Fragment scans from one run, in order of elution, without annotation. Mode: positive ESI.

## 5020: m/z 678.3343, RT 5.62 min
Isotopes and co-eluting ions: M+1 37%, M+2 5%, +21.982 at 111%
ProductMz,norm. int.
154.056,16
285.129,100
416.189,17

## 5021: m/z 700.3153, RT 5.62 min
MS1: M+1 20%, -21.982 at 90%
ProductMz,norm. int.
154.056,7
154.065,4
176.040,6
176.051,4
285.112,4
285.131,7
307.113,100
329.080,4
329.108,6
438.170,30
460.165,6
591.231,4
700.312,6

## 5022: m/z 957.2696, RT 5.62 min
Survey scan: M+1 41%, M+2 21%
ProductMz,norm. int.
176.027,2
329.087,10
329.103,4
345.074,12
482.147,17
482.184,4
498.118,8
635.205,55
651.167,100
788.256,20
788.272,21
804.192,13
804.240,15
804.268,6

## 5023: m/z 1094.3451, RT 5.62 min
ProductMz,norm. int.
482.141,5
635.205,4
651.153,3
788.248,100
941.309,5
1090.982,3
1094.354,40

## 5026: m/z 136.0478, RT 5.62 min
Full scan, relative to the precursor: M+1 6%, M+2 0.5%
ProductMz,norm. int.
91.054,100

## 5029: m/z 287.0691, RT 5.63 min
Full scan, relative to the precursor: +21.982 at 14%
ProductMz,norm. int.
62.980,4
78.959,2
86.989,26
134.017,100
136.046,28
137.050,19
138.037,2
138.047,8
143.002,2
154.069,4
155.061,2
156.062,4
158.029,20
176.038,83

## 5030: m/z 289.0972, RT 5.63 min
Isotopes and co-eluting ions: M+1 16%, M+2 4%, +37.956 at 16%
ProductMz,norm. int.
86.996,50
134.007,50
134.033,100
136.045,50
158.027,50
158.116,100
176.033,100
176.046,100
178.039,50

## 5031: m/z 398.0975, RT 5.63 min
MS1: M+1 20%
ProductMz,norm. int.
134.023,21
158.031,3
176.040,100
287.064,9
287.076,3

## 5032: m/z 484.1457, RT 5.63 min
ProductMz,norm. int.
135.019,17
136.049,17
176.042,100
177.035,17
177.050,51
178.047,51
329.077,51
329.098,68
330.077,34
330.093,68
330.113,17
331.094,85
331.112,51
331.125,34

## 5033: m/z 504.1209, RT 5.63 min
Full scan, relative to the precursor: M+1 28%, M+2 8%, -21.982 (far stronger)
ProductMz,norm. int.
128.956,40
132.076,20
136.041,40
154.050,40
176.044,100
198.020,40
281.999,40
329.093,80
334.026,20
350.999,20
351.065,40
351.086,20
393.020,20
393.048,40

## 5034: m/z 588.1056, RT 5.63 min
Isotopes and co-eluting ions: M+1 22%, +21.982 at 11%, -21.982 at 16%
ProductMz,norm. int.
128.949,26
154.057,20
154.064,7
282.001,7
329.083,13
373.036,7
373.066,7
393.022,7
393.050,7
417.033,13
435.056,100
482.120,7
482.138,13
526.100,20

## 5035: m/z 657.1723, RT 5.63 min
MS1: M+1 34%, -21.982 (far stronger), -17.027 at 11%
ProductMz,norm. int.
136.045,33
154.064,100
176.035,67
307.099,33
329.067,67
329.093,100
351.060,33
351.091,33
393.025,33
435.056,33
440.117,100
504.105,67
546.067,67
635.220,67

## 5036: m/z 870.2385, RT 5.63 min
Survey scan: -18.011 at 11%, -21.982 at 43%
ProductMz,norm. int.
154.064,12
329.083,18
329.100,6
348.070,6
482.123,18
482.150,43
482.172,24
564.126,6
564.153,12
635.209,100
635.245,12
717.207,12
788.198,24
788.269,39

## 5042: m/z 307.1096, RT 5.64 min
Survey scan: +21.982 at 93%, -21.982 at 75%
ProductMz,norm. int.
62.981,4
86.993,10
134.020,100
136.046,9
158.029,21
176.040,86

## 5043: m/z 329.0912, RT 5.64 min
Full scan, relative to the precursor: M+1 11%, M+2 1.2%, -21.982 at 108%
ProductMz,norm. int.
86.996,7
134.017,60
158.031,16
176.040,100

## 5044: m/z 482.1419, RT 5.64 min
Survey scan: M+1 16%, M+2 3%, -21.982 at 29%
ProductMz,norm. int.
132.078,2
134.021,7
136.049,4
154.057,13
176.037,85
285.124,3
287.054,2
287.088,2
329.095,100

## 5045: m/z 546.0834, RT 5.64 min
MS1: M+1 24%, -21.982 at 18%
ProductMz,norm. int.
128.940,20
128.954,80
154.055,40
176.035,40
176.050,40
285.127,20
329.093,60
373.049,40
373.066,40
417.033,40
435.053,100
435.073,40
482.141,60
483.135,40

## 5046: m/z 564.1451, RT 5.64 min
ProductMz,norm. int.
154.062,17
170.027,17
170.035,8
176.040,47
176.055,8
287.062,17
329.090,100
351.060,25
351.086,25
393.022,8
440.106,17
440.123,17
482.123,48
482.132,33

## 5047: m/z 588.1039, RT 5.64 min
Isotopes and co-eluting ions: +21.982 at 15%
ProductMz,norm. int.
128.964,15
154.060,22
176.033,7
329.090,22
373.036,7
373.052,22
393.006,7
393.031,22
417.021,7
435.067,100
482.135,15
526.061,15
526.113,15
588.106,15

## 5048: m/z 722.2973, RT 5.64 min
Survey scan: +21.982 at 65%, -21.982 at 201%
ProductMz,norm. int.
132.072,20
154.058,20
285.117,20
329.090,100
460.136,60
482.132,40
482.169,40
635.185,20
662.165,20

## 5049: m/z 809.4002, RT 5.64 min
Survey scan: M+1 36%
ProductMz,norm. int.
285.127,44
329.088,9
416.190,100
482.132,9
547.259,26
678.328,9

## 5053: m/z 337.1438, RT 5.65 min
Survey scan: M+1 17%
ProductMz,norm. int.
125.021,100
132.004,10
134.013,20
147.002,10
158.027,10
176.042,41
176.053,10
184.101,41

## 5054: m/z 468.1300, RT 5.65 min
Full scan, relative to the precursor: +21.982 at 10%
ProductMz,norm. int.
128.946,12
162.025,24
176.036,100
184.101,24
206.040,12
315.074,47
315.096,24
329.087,35
329.113,35
337.130,12
337.146,12

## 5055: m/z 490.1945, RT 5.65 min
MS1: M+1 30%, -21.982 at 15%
ProductMz,norm. int.
125.019,39
128.954,8
154.051,8
176.040,31
176.055,15
184.095,100
287.059,8
328.074,8
329.080,23

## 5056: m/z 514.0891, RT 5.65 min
ProductMz,norm. int.
132.068,20
149.990,20
154.062,20
176.023,20
184.091,20
192.021,100
207.992,80
208.004,20
329.070,20
345.072,60
350.068,20
361.018,20
361.056,20

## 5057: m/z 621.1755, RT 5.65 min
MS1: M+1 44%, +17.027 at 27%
ProductMz,norm. int.
154.058,25
170.035,25
176.040,25
285.119,12
315.052,12
315.067,50
329.077,100
398.089,12
435.026,12
440.135,12
468.125,77
482.153,91
482.178,12
520.978,12

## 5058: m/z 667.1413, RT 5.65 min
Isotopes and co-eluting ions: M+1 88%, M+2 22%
ProductMz,norm. int.
149.992,9
154.062,19
176.044,9
192.013,47
207.996,38
329.072,19
345.064,51
345.087,37
361.029,100
456.099,19
498.084,19
498.122,68
498.140,47
514.086,19

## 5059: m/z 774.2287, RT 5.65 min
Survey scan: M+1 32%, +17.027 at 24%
ProductMz,norm. int.
176.033,8
176.046,8
315.052,8
329.077,17
329.100,8
440.135,8
468.131,100
468.161,25
482.144,62
482.181,17
621.142,8
621.167,8
621.202,17
774.219,17

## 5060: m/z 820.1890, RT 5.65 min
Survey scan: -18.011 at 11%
ProductMz,norm. int.
329.082,33
345.059,33
345.074,66
345.095,33
361.056,33
482.135,49
482.169,33
498.074,33
498.128,100
514.060,33
514.092,82
651.128,33
651.171,82
820.191,66

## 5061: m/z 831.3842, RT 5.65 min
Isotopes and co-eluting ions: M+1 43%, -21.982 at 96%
ProductMz,norm. int.
285.131,25
307.106,50
438.168,100
460.172,25
482.150,25
498.118,25
569.247,50
569.271,25
589.098,25
651.128,25
651.214,25

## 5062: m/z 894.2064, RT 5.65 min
ProductMz,norm. int.
329.103,50
329.118,50
482.135,50
588.037,25
588.078,75
588.112,100
635.180,25
741.142,50
741.172,25
763.399,25
774.223,25
852.190,25

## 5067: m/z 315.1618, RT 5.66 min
ProductMz,norm. int.
86.998,5
120.003,10
125.019,100
134.015,15
134.026,10
134.033,5
144.997,5
162.020,10
176.018,5
176.036,15
184.069,5
184.090,49

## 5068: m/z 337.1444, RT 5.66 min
ProductMz,norm. int.
86.989,5
119.999,5
125.021,100
134.025,20
158.029,15
166.972,5
176.040,56
184.090,71

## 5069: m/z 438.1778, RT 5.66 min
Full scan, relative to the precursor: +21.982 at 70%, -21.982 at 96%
ProductMz,norm. int.
134.016,8
154.057,2
176.042,100

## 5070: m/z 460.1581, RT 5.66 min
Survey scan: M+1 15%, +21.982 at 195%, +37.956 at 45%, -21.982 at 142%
ProductMz,norm. int.
176.044,100
287.057,3
287.071,3
311.076,3
329.098,50

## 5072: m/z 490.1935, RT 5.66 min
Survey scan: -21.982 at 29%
ProductMz,norm. int.
125.014,48
128.944,6
128.954,6
134.013,6
154.048,6
176.042,76
184.090,100
300.050,6
303.969,6
320.017,6
320.045,6
329.067,13
329.090,32
337.073,13

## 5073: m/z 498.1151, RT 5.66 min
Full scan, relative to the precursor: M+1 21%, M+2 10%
ProductMz,norm. int.
125.019,6
128.951,6
154.060,6
176.038,35
184.086,22
192.011,100
307.098,6
329.087,22
329.113,22
337.138,11
343.018,6
345.048,27
345.072,37

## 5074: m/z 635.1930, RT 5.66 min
ProductMz,norm. int.
154.055,3
176.035,12
176.048,9
287.078,6
307.118,6
328.069,3
329.090,100
435.035,3
440.105,3
460.151,3
464.150,3
482.144,98
482.190,9
635.198,6

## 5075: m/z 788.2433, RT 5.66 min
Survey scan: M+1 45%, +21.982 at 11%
ProductMz,norm. int.
329.072,9
329.087,19
329.098,19
329.103,9
440.111,9
482.138,100
635.163,19
635.219,19
707.773,9

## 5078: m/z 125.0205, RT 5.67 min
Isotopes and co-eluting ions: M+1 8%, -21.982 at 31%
ProductMz,norm. int.
42.032,100

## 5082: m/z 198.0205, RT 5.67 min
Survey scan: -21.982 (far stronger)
ProductMz,norm. int.
46.995,33
84.965,100
112.956,33
131.996,33

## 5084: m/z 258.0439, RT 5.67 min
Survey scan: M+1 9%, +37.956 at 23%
ProductMz,norm. int.
62.978,13
69.033,9
86.990,32
95.048,4
97.026,18
123.038,4
134.020,100
141.054,4
143.011,4
158.024,18
169.038,4
176.022,13
176.042,55

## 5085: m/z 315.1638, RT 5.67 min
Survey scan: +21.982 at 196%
ProductMz,norm. int.
86.988,3
125.022,100
134.013,6
136.051,3
144.995,3
162.020,9
162.030,3
176.044,13
184.092,31

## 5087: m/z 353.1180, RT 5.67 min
ProductMz,norm. int.
125.017,50
128.954,25
129.958,25
134.021,25
140.993,75
176.038,50
184.093,75
186.989,25
192.019,75
200.074,100
200.082,25

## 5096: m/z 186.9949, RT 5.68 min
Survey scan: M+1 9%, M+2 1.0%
ProductMz,norm. int.
104.991,100

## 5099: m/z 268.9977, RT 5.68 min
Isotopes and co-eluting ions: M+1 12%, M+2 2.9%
ProductMz,norm. int.
104.989,100
108.054,3
132.076,6
146.924,3

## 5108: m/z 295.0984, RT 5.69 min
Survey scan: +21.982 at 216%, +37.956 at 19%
ProductMz,norm. int.
62.981,49
86.994,33
119.994,49
120.005,82
134.013,65
136.046,33
158.020,16
162.107,16
164.036,65
176.038,100

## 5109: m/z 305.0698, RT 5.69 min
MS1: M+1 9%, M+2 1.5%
ProductMz,norm. int.
62.982,13
120.000,72
164.029,100

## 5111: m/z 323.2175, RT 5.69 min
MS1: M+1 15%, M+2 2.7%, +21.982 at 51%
ProductMz,norm. int.
60.081,7
103.045,6
162.111,100

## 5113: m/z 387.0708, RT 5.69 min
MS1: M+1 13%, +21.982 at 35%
ProductMz,norm. int.
62.980,7
120.005,18
164.025,100
184.000,11
184.023,4
184.091,4
184.103,4
305.046,4

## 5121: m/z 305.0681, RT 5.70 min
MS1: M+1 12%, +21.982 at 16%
ProductMz,norm. int.
62.980,12
120.003,61
164.027,100

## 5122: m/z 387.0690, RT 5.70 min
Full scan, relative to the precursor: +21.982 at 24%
ProductMz,norm. int.
62.984,12
119.998,20
164.029,100
184.006,4
281.010,4
305.073,4

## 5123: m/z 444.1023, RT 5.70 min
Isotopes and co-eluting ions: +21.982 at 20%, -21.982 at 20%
ProductMz,norm. int.
86.096,5
120.006,15
144.009,5
144.995,5
162.023,100
164.031,75
241.131,5
259.023,5
281.015,5
303.063,46
305.055,5
345.113,5
345.134,5

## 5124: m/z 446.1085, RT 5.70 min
ProductMz,norm. int.
62.981,2
120.003,9
164.027,100
305.070,27
446.107,3

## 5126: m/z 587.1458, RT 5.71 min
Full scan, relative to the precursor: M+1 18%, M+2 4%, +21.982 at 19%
ProductMz,norm. int.
164.029,20
261.049,2
305.075,26
402.089,3
446.107,100
587.138,6

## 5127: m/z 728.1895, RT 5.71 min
ProductMz,norm. int.
164.024,3
305.070,10
446.095,100
587.148,16
609.122,4
609.156,6
728.195,23

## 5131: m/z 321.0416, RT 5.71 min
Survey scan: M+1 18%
ProductMz,norm. int.
119.999,40
135.971,20
164.029,40
180.000,100
180.019,40

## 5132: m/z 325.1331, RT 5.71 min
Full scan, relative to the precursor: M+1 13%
ProductMz,norm. int.
125.022,100
162.109,14
163.113,14
164.114,14
184.086,21
184.092,35

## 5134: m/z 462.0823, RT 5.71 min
ProductMz,norm. int.
120.000,6
135.976,6
164.024,29
180.000,100
180.023,17
261.052,6
305.061,11
305.081,6
321.047,17
340.997,6
341.017,11
341.041,11

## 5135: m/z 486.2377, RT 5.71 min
ProductMz,norm. int.
125.019,14
164.029,18
184.092,100
325.118,9
325.136,14
345.185,9
345.211,9

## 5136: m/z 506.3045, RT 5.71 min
ProductMz,norm. int.
164.024,40
184.094,100
184.111,20
305.063,20
345.179,20
345.195,60

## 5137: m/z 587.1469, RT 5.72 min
ProductMz,norm. int.
164.028,30
305.071,28
402.087,2
446.105,100
587.153,8

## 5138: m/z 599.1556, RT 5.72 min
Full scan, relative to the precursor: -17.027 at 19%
ProductMz,norm. int.
164.022,12
164.033,12
305.066,37
317.048,12
317.073,61
317.101,24
446.099,24
446.111,61
446.141,12
458.131,100
480.049,12
480.064,12

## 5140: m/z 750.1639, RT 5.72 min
ProductMz,norm. int.
180.004,20
446.081,20
446.105,20
468.065,20
468.092,40
468.110,20
587.099,40
609.099,60
609.130,80
609.154,100
631.112,40
662.112,60
706.172,60
750.164,80

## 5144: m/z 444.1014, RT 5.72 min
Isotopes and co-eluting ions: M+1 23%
ProductMz,norm. int.
62.977,7
120.000,15
162.027,100
164.028,54
254.976,7
259.019,7
259.042,7
303.059,89
303.106,15
305.076,7
345.127,7
352.235,7
444.095,7

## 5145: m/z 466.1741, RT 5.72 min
ProductMz,norm. int.
125.024,61
136.048,11
154.060,11
164.028,14
184.092,100
281.020,7
288.044,11
305.046,4
325.121,7
325.136,11
335.070,4
335.088,4
335.096,7
335.126,4

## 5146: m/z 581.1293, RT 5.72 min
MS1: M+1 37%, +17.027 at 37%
ProductMz,norm. int.
164.020,10
305.056,10
305.071,10
321.037,20
321.059,10
329.991,20
374.009,10
396.088,10
418.047,29
440.074,49
446.099,10
462.068,100
462.107,10
581.135,20

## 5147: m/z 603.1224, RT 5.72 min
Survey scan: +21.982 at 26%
ProductMz,norm. int.
164.029,34
180.000,68
305.073,68
321.019,17
321.044,51
321.057,17
418.044,17
446.084,67
446.141,100
462.074,97
484.069,17
484.165,17
603.117,17

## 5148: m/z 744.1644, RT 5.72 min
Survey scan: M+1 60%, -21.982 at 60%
ProductMz,norm. int.
180.008,40
305.056,20
446.120,100
446.138,20
462.074,100
462.104,80
587.122,40
587.150,40
603.114,40
603.124,20
625.104,40

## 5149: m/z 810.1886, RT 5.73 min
ProductMz,norm. int.
164.029,20
387.073,40
446.105,80
565.095,20
587.143,100
587.187,20
609.109,40
609.130,40
669.134,60
706.146,40
728.159,60
728.235,40
750.141,80
750.184,100

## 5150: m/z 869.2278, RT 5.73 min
ProductMz,norm. int.
164.020,6
305.066,6
446.096,27
446.114,54
468.080,3
587.139,100
609.137,9
609.147,6
706.164,6
728.118,6
728.186,65
728.269,6
750.115,6
750.164,33

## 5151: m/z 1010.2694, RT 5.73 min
ProductMz,norm. int.
164.020,13
179.993,13
446.096,27
446.117,27
728.114,13
728.190,100
728.216,66
728.235,40
869.213,40
869.234,53
869.271,40
891.230,53
891.251,27
891.276,27

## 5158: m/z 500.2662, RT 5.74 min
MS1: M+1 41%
ProductMz,norm. int.
70.065,33
72.080,67
155.080,100
268.153,67
268.176,67
339.236,67
367.218,33
367.239,33
482.255,33
500.269,67

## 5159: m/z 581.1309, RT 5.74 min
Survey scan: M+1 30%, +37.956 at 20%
ProductMz,norm. int.
142.032,14
164.026,28
184.090,14
305.065,14
321.039,14
330.001,14
374.019,28
396.062,28
418.058,42
440.088,100
440.105,56
462.055,56
462.100,14

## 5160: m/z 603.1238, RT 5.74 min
ProductMz,norm. int.
120.002,7
164.038,22
180.004,22
303.083,7
305.048,15
305.065,29
321.021,7
321.041,29
444.106,7
446.104,100
462.088,51
484.041,7
484.065,7
559.098,7

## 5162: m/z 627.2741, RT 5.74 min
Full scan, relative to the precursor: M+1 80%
ProductMz,norm. int.
70.071,20
164.026,40
184.092,100
286.112,20
286.134,20
305.063,20
345.176,20
345.205,60
449.152,20
462.073,20
484.260,40
532.761,40
533.254,40
533.276,40

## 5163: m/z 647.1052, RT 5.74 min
ProductMz,norm. int.
164.022,25
305.058,50
335.069,25
335.100,50
345.202,50
446.081,25
446.098,100
446.116,75
446.140,75
447.111,25
448.119,25
458.100,25
468.070,25
486.247,25

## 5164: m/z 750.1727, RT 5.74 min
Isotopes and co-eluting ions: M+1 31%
ProductMz,norm. int.
446.095,50
448.110,25
468.070,50
468.085,25
565.108,25
565.141,25
587.084,25
609.091,25
609.129,75
631.118,50
706.118,50
706.141,50
706.171,100
750.183,100

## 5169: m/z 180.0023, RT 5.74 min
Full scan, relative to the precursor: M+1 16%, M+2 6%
ProductMz,norm. int.
58.061,100
78.953,50

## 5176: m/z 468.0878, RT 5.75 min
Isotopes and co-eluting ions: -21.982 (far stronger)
ProductMz,norm. int.
133.081,11
141.986,21
154.060,11
156.076,11
164.029,32
164.036,11
166.084,11
169.123,11
184.088,11
238.997,79
283.021,32
327.039,21
327.056,32
336.009,100

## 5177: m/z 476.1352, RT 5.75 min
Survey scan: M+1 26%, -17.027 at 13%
ProductMz,norm. int.
62.981,7
120.005,14
133.091,3
164.026,100
184.090,3
335.072,3
335.090,3
335.116,10

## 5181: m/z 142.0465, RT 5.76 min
ProductMz,norm. int.
83.059,100

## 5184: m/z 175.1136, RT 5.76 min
ProductMz,norm. int.
60.053,2
60.058,2
68.046,2
70.064,100
71.047,2
84.078,2
98.057,2
112.071,3
116.072,3

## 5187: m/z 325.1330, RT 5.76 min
ProductMz,norm. int.
120.002,18
125.018,51
162.104,9
184.094,100
254.128,9

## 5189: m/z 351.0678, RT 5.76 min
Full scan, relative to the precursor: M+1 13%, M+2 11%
ProductMz,norm. int.
335.091,100
351.066,100

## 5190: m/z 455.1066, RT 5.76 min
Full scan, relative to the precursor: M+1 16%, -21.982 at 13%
ProductMz,norm. int.
120.002,3
164.026,16
173.028,100
270.037,3
270.046,3
314.075,18

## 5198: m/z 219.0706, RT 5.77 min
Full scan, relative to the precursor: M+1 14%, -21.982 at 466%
ProductMz,norm. int.
62.982,100
70.061,50
70.068,100
72.082,50
86.027,50
118.082,50
159.043,50

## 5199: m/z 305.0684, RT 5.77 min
ProductMz,norm. int.
62.982,8
120.000,58
164.029,100

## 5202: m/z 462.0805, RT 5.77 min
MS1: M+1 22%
ProductMz,norm. int.
73.045,7
120.002,7
129.067,7
135.976,7
147.067,7
164.028,28
173.035,21
179.997,100
305.049,7
305.059,7
305.078,14
321.022,7
340.999,7
432.191,14

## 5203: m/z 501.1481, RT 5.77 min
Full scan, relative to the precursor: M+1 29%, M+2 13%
ProductMz,norm. int.
155.091,7
164.028,35
180.015,7
188.997,14
201.075,7
219.069,100
305.071,21
338.060,7
360.037,7
360.069,7
360.099,35
360.141,7
501.154,7

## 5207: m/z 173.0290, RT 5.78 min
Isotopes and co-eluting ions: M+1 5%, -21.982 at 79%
ProductMz,norm. int.
56.052,100
70.064,100

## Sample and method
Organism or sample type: Homo sapiens
Mass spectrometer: ABI Sciex 6600 TripleTOF
Strain: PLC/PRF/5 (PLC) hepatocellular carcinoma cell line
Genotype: wild type
Material: Cultured cells
This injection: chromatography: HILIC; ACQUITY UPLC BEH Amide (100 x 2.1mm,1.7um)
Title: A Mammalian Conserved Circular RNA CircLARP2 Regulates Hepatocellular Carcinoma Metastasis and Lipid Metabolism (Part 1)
